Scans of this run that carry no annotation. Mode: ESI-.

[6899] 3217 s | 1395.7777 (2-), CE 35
439.352:0.06 / 683.579:0.09 / 816.481:0.17 / 995.493:0.07 / 998.232:0.07 / 1043.839:0.07 / 1118.783:0.19 / 1125.746:0.06 / 1152.827:0.06 / 1161.180:0.28 / 1203.558:0.36 / 1211.746:0.07 / 1216.788:0.19 / 1224.047:0.21 / 1225.298:0.09 / 1232.644:0.61 / 1233.282:0.07 / 1273.245:0.08 / 1281.785:0.26 / 1337.292:0.24 / 1374.786:1.00 / 1378.446:0.15 / 1458.766:0.11 / 1569.869:0.25 / 1571.108:0.10 / 1587.839:0.10 / 1598.075:0.06 / 1698.677:0.09

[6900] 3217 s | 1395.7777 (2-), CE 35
817.491:0.08 / 1126.790:0.15 / 1161.518:0.10 / 1162.282:0.23 / 1167.500:0.12 / 1176.633:0.08 / 1204.624:0.14 / 1205.674:0.07 / 1209.609:0.10 / 1217.738:0.21 / 1224.768:0.25 / 1226.042:0.16 / 1233.670:1.00 / 1273.947:0.11 / 1282.671:0.42 / 1338.101:0.12 / 1338.774:0.09 / 1375.698:0.88 / 1376.465:0.23 / 1379.278:0.14 / 1458.810:0.09 / 1459.914:0.16 / 1570.906:0.14 / 1571.877:0.14 / 1572.882:0.08 / 1931.418:0.28 / 1970.268:0.25 / 1971.096:0.95

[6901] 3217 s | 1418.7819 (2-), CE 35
1250.755:0.12 / 1347.876:0.38 / 1399.892:0.14 / 1402.961:0.04 / 1861.299:0.04 / 1871.375:0.03 / 1872.701:0.04 / 1931.012:0.03 / 1932.711:0.04 / 1990.413:1.00 / 1992.246:0.26 / 1996.473:0.04

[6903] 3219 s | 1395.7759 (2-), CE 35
816.588:0.11 / 975.612:0.07 / 1119.133:0.11 / 1125.958:0.11 / 1153.061:0.10 / 1161.441:0.23 / 1162.051:0.10 / 1203.568:0.32 / 1204.592:0.13 / 1217.350:0.11 / 1223.992:0.22 / 1224.925:0.17 / 1232.627:0.21 / 1233.357:0.67 / 1273.782:0.12 / 1282.134:0.39 / 1329.153:0.15 / 1337.542:0.12 / 1338.224:0.08 / 1366.165:0.09 / 1375.208:1.00 / 1375.899:0.24 / 1378.452:0.09 / 1458.824:0.14 / 1459.849:0.08 / 1569.874:0.16 / 1570.911:0.13 / 1587.850:0.13

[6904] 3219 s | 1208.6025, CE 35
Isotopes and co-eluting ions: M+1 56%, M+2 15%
962.571:0.03 / 1093.629:0.20 / 1173.536:0.33 / 1190.569:1.00 / 1191.552:0.09

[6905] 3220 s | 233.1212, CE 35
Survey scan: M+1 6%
215.171:1.00

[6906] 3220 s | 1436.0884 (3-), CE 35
1098.144:0.54 / 1222.563:0.75 / 1375.216:0.43 / 1378.181:0.34 / 1400.351:0.38 / 1410.424:0.98 / 1896.359:0.20 / 1904.076:0.71 / 1961.390:0.73 / 1964.548:0.25 / 1965.943:0.33 / 1978.785:1.00 / 1990.886:0.38 / 1997.584:0.72

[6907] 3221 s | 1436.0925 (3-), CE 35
1299.417:0.03 / 1981.765:0.03 / 1984.592:0.03 / 1996.683:1.00

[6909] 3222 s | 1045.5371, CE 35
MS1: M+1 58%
799.609:0.06 / 930.547:0.15 / 1010.573:0.29 / 1027.551:1.00 / 1028.593:0.07

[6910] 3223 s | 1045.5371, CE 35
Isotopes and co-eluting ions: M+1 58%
799.586:0.03 / 800.526:0.04 / 930.663:0.09 / 931.660:0.13 / 1010.631:0.14 / 1011.567:0.29 / 1027.571:0.41 / 1028.576:1.00 / 1029.648:0.06

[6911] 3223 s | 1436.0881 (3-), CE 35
1075.050:0.38 / 1140.312:0.30 / 1281.763:0.62 / 1389.688:1.00 / 1423.724:0.30 / 1781.448:0.28 / 1892.312:0.43 / 1919.226:0.31 / 1932.337:0.35 / 1949.227:0.50 / 1960.368:0.20 / 1969.527:0.21 / 1982.882:0.44 / 1984.328:0.18 / 1992.533:0.20 / 1996.930:0.21

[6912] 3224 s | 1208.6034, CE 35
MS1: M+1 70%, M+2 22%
962.625:0.04 / 1093.623:0.14 / 1173.555:0.27 / 1190.600:1.00 / 1191.695:0.06

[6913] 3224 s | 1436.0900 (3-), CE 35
986.521:0.11 / 1214.792:1.00 / 1388.969:0.47 / 1412.894:0.76 / 1840.113:0.12 / 1956.354:0.23 / 1972.617:0.08 / 1973.379:0.07 / 1981.436:0.09 / 1987.459:0.13 / 1995.520:0.10

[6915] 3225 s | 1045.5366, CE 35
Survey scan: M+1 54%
799.606:0.04 / 930.579:0.13 / 1010.600:0.27 / 1027.519:1.00 / 1028.436:0.06

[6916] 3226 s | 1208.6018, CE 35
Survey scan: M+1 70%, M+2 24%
962.615:0.06 / 1093.582:0.18 / 1173.566:0.31 / 1190.590:1.00 / 1191.510:0.07

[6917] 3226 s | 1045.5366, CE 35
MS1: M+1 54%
800.660:0.03 / 930.646:0.05 / 931.594:0.12 / 1010.593:0.07 / 1011.492:0.23 / 1027.652:0.30 / 1028.620:1.00 / 1029.584:0.07

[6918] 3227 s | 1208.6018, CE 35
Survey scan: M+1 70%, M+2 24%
962.545:0.05 / 1093.630:0.16 / 1094.568:0.09 / 1173.626:0.21 / 1174.596:0.16 / 1190.554:1.00 / 1191.606:0.61 / 1192.620:0.04

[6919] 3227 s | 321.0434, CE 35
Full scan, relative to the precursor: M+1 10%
120.897:0.08 / 201.028:0.02 / 241.074:1.00 / 303.119:0.04

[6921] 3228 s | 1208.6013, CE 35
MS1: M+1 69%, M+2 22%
962.593:0.04 / 1093.608:0.13 / 1094.705:0.05 / 1173.562:0.22 / 1174.661:0.14 / 1190.584:1.00 / 1191.590:0.65 / 1192.722:0.03

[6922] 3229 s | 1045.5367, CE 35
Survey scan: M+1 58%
799.557:0.04 / 930.643:0.15 / 1010.552:0.30 / 1027.522:1.00 / 1028.604:0.09

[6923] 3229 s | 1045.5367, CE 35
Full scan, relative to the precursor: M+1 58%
800.601:0.04 / 930.747:0.03 / 931.594:0.17 / 1010.595:0.06 / 1011.620:0.28 / 1027.591:0.37 / 1028.562:1.00 / 1029.599:0.11

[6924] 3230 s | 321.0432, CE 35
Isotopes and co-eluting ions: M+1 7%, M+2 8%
118.999:0.02 / 120.996:0.07 / 200.944:0.03 / 241.130:1.00 / 303.189:0.02

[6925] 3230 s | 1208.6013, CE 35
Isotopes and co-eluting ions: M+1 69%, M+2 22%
963.705:0.03 / 1094.060:0.05 / 1094.756:0.07 / 1095.665:0.03 / 1174.637:0.27 / 1175.693:0.12 / 1191.611:1.00 / 1192.604:0.48 / 1193.667:0.02

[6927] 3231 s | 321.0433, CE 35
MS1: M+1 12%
120.936:0.09 / 134.907:0.02 / 201.017:0.04 / 241.065:1.00 / 303.170:0.03

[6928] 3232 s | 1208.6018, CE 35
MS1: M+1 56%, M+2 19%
962.634:0.05 / 1093.574:0.14 / 1094.629:0.06 / 1173.600:0.23 / 1174.611:0.15 / 1190.608:1.00 / 1191.639:0.62 / 1192.618:0.04

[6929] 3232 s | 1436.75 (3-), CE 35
1807.553:0.20 / 1876.789:1.00 / 1885.031:0.16 / 1935.379:0.38 / 1971.530:0.29 / 1980.563:0.40 / 1983.688:0.83

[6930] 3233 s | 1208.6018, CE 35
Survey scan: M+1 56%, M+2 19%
963.538:0.04 / 964.633:0.02 / 1077.549:0.02 / 1094.121:0.07 / 1094.778:0.12 / 1095.617:0.04 / 1174.616:0.26 / 1175.579:0.17 / 1191.579:1.00 / 1192.574:0.55 / 1193.698:0.06

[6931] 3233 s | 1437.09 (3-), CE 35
610.451:0.21 / 910.856:0.38 / 1843.720:0.14 / 1942.765:0.20 / 1955.195:0.29 / 1956.709:0.28 / 1966.885:0.38 / 1967.929:0.38 / 1971.742:0.27 / 1980.565:0.28 / 1981.587:0.37 / 1993.161:1.00

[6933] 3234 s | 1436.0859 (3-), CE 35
1175.662:1.00 / 1889.316:0.19 / 1913.286:0.08 / 1916.049:0.20 / 1922.446:0.22 / 1948.310:0.05 / 1994.491:0.26

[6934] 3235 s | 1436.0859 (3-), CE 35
1415.927:0.52 / 1854.144:0.33 / 1904.274:0.53 / 1923.177:0.78 / 1924.056:0.56 / 1933.989:0.21 / 1979.631:1.00

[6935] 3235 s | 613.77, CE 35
353.216:0.36 / 385.304:0.66 / 423.079:0.07 / 428.135:0.29 / 435.506:0.10 / 450.178:0.09 / 451.463:0.33 / 466.859:0.18 / 489.317:0.12 / 492.363:0.19 / 495.262:0.37 / 503.277:0.11 / 507.131:0.22 / 517.168:0.63 / 546.145:0.75 / 549.183:0.11 / 553.287:1.00 / 556.543:0.19 / 567.263:0.54 / 569.342:0.11 / 570.302:0.09 / 577.510:0.60 / 578.416:0.21 / 595.333:0.53

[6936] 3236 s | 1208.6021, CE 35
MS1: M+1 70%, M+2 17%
577.184:0.05 / 800.195:0.02 / 801.530:0.03 / 963.525:0.06 / 1094.520:0.14 / 1095.338:0.04 / 1164.835:0.02 / 1174.604:0.26 / 1175.572:0.15 / 1191.652:1.00 / 1192.609:0.71 / 1193.558:0.04

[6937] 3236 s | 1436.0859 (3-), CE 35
1981.805:1.00

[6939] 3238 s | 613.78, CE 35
285.268:0.07 / 343.401:0.25 / 353.181:0.16 / 390.000:0.33 / 395.314:0.11 / 489.010:0.08 / 491.156:0.26 / 492.545:0.34 / 507.138:0.32 / 513.372:0.14 / 515.410:0.11 / 517.129:0.39 / 518.452:0.19 / 529.943:0.10 / 550.911:0.08 / 554.460:0.13 / 556.818:0.33 / 567.299:0.24 / 567.947:0.75 / 577.099:0.29 / 578.369:0.40 / 583.726:0.14 / 594.567:0.56 / 595.276:1.00 / 597.305:0.19

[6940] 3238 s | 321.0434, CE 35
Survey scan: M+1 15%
121.053:0.08 / 182.861:0.02 / 200.898:0.02 / 240.998:0.08 / 242.143:1.00 / 277.073:0.02 / 278.227:0.04 / 303.201:0.04 / 304.152:0.07 / 304.882:0.03

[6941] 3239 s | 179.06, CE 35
70.962:0.13 / 97.010:0.05 / 106.086:0.08 / 113.059:0.19 / 118.868:0.50 / 121.074:0.09 / 125.010:0.27 / 134.850:0.77 / 142.997:1.00 / 149.050:0.07 / 150.040:0.08 / 150.927:0.23 / 160.894:0.70 / 163.975:0.20

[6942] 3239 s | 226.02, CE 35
146.062:1.00 / 151.058:0.03 / 162.079:0.08 / 180.014:0.03 / 182.076:0.02 / 190.219:0.02 / 205.059:0.03 / 208.048:0.12 / 210.888:0.02

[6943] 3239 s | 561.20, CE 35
335.258:0.03 / 341.210:0.04 / 342.169:0.05 / 362.261:0.08 / 363.102:0.05 / 375.227:0.07 / 402.839:0.04 / 413.090:0.05 / 439.284:0.24 / 444.719:0.05 / 449.022:0.04 / 451.128:0.04 / 460.103:0.10 / 465.273:0.20 / 473.337:0.06 / 489.227:0.04 / 497.270:0.06 / 498.317:0.04 / 503.114:0.05 / 514.159:0.16 / 514.950:0.06 / 516.390:0.04 / 517.544:0.04 / 524.205:0.08 / 525.229:0.56 / 531.539:0.03 / 543.335:1.00

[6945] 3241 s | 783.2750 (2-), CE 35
344.806:0.14 / 415.578:0.09 / 428.209:0.09 / 437.229:0.23 / 446.270:0.08 / 477.224:0.09 / 477.921:0.23 / 486.246:0.27 / 486.916:0.09 / 498.793:0.39 / 499.425:0.17 / 507.760:1.00 / 559.800:0.28 / 560.595:0.10 / 702.474:0.10 / 721.913:0.42 / 722.543:0.19 / 752.814:0.83 / 753.725:0.32 / 762.221:0.13 / 764.504:0.17 / 814.295:0.11 / 835.364:0.17 / 857.165:0.12 / 893.358:0.15 / 1426.456:0.12 / 1444.604:0.12 / 1445.569:0.33

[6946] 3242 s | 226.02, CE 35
81.955:0.03 / 107.977:0.03 / 146.038:1.00 / 161.837:0.12 / 180.132:0.08 / 181.969:0.06 / 198.098:0.04 / 207.761:0.37

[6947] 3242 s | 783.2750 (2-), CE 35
365.059:0.05 / 405.264:0.08 / 425.257:0.28 / 428.194:0.11 / 437.054:0.16 / 446.432:0.13 / 454.750:0.06 / 480.976:0.05 / 486.360:0.39 / 498.939:0.20 / 499.784:0.05 / 506.544:0.06 / 507.754:0.87 / 661.605:0.05 / 669.377:0.09 / 702.472:0.21 / 722.129:0.46 / 723.188:0.10 / 736.320:0.05 / 753.018:1.00 / 754.027:0.20 / 762.091:0.33 / 774.504:0.10 / 857.291:0.06 / 893.424:0.07 / 1401.484:0.05 / 1444.395:0.12 / 1445.634:0.05

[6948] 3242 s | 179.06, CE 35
92.935:0.18 / 109.055:0.10 / 118.943:0.56 / 122.894:0.44 / 131.048:0.08 / 135.086:0.50 / 136.879:0.08 / 142.815:1.00 / 148.970:0.42 / 151.064:0.32 / 161.008:0.75

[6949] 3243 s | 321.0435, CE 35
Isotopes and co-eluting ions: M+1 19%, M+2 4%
120.913:0.03 / 122.137:0.05 / 201.993:0.03 / 242.140:1.00 / 250.971:0.02 / 278.341:0.03 / 279.197:0.03 / 286.274:0.03 / 303.195:0.10 / 307.162:0.06

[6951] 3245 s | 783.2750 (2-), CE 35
386.082:0.05 / 446.431:0.04 / 455.778:0.07 / 468.241:0.04 / 477.230:0.08 / 486.316:0.22 / 498.845:0.10 / 507.734:0.63 / 508.351:0.16 / 517.860:0.09 / 557.585:0.09 / 560.074:0.05 / 647.590:0.14 / 669.145:0.06 / 702.393:0.17 / 721.947:0.31 / 731.431:0.04 / 752.974:1.00 / 761.980:0.34 / 791.520:0.07 / 814.607:0.08 / 835.687:0.10 / 839.344:0.06 / 858.618:0.11 / 875.267:0.09 / 1283.519:0.04 / 1426.582:0.06 / 1444.539:0.11

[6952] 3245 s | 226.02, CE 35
79.899:0.79 / 146.045:1.00 / 151.064:0.03 / 161.985:0.04 / 181.810:0.04 / 182.946:0.12 / 208.029:0.13 / 208.990:0.03

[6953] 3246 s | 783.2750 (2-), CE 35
374.389:0.07 / 394.850:0.05 / 415.973:0.06 / 437.315:0.06 / 437.933:0.05 / 446.463:0.19 / 477.392:0.07 / 486.504:0.17 / 490.115:0.12 / 498.734:0.20 / 507.699:1.00 / 508.389:0.14 / 560.240:0.44 / 588.370:0.10 / 590.468:0.05 / 702.664:0.27 / 713.037:0.15 / 722.145:0.71 / 753.054:0.56 / 753.939:0.16 / 762.080:0.39 / 774.643:0.22 / 882.712:0.06 / 901.289:0.04 / 918.395:0.06 / 1444.655:0.14 / 1446.592:0.05 / 1489.700:0.07

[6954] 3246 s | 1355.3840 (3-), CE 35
583.934:0.31 / 865.646:0.76 / 993.291:0.65 / 1093.878:0.71 / 1337.932:0.53 / 1391.625:0.15 / 1686.750:0.16 / 1761.461:0.24 / 1769.441:0.20 / 1842.396:1.00 / 1901.380:0.18 / 1904.260:0.42 / 1930.958:0.18 / 1936.712:0.33 / 1970.425:0.27 / 1992.414:0.32

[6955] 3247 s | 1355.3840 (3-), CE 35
533.387:0.26 / 1051.642:0.27 / 1104.127:0.74 / 1205.612:0.41 / 1225.812:1.00 / 1296.671:0.33 / 1338.654:0.20 / 1742.733:0.07 / 1891.870:0.12 / 1917.840:0.24 / 1937.531:0.12 / 1957.075:0.20 / 1969.710:0.51 / 1985.898:0.25 / 1992.629:0.40 / 1996.731:0.30 / 1999.907:0.20

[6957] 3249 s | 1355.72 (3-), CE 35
585.380:0.50 / 954.922:1.00 / 959.513:0.54 / 976.804:0.10 / 995.440:0.46 / 1181.681:0.55 / 1201.686:0.15 / 1312.938:0.18 / 1333.748:0.38 / 1336.790:0.71 / 1337.961:0.77 / 1707.061:0.16 / 1936.572:0.50 / 1959.116:0.55 / 1992.560:0.08 / 1997.516:0.16

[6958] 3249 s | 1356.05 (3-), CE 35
508.045:0.91 / 918.782:0.64 / 996.007:0.67 / 1320.793:0.43 / 1338.750:0.43 / 1449.842:0.73 / 1907.091:1.00 / 1912.770:0.24 / 1943.357:0.43 / 1954.082:0.84 / 1977.032:0.96 / 1982.601:0.48 / 1998.146:0.93

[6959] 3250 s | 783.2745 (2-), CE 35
373.673:0.02 / 426.854:0.11 / 428.357:0.19 / 454.805:0.03 / 486.115:0.11 / 507.736:0.66 / 538.503:0.26 / 588.417:0.25 / 590.212:0.06 / 721.958:1.00 / 752.942:0.23 / 761.870:0.05 / 832.406:0.04 / 835.699:0.05 / 857.378:0.29 / 875.169:0.07 / 893.689:0.11 / 1080.250:0.07 / 1426.608:0.03 / 1444.336:0.09

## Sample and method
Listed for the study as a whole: food metagenome, blank sample
Mass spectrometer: LTQ-FT (Thermo Fisher Scientific)
Sample: food: Yogurt; organism: food metagenome
Dataset: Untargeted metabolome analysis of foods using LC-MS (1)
